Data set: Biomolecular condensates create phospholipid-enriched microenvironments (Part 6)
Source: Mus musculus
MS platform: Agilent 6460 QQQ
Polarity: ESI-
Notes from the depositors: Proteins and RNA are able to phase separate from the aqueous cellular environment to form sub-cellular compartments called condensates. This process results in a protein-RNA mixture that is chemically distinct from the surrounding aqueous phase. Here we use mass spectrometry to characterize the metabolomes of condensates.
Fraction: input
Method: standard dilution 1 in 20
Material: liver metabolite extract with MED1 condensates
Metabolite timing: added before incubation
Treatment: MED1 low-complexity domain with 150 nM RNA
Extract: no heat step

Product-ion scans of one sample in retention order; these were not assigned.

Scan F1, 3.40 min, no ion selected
241.0000 100

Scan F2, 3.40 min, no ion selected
288.2900 100

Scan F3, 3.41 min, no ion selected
241.2000 100

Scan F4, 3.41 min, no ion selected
241.0000 100

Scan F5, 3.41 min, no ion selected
288.2900 100

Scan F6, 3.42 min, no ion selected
241.2000 100

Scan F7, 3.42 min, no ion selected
241.0000 100

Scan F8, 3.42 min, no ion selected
288.2900 100

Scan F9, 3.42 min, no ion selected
241.2000 100

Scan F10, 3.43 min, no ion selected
241.0000 100

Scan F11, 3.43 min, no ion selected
288.2900 100

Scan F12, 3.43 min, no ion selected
241.2000 100

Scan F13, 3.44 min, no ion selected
241.0000 100

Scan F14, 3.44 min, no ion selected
288.2900 100

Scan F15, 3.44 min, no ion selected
241.2000 100

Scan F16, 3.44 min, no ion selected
241.0000 100

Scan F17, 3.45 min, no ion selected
288.2900 100

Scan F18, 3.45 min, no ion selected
241.2000 100

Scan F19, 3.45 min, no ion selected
241.0000 100

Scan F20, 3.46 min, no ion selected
288.2900 100

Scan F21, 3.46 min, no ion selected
241.2000 100

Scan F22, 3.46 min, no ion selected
241.0000 100

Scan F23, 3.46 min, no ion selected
288.2900 100

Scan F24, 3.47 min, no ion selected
241.2000 100

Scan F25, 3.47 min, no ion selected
241.0000 100

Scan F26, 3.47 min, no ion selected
288.2900 100

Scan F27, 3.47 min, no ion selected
241.2000 100

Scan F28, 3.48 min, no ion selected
241.0000 100

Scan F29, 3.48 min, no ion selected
288.2900 100

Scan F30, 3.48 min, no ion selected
241.2000 100
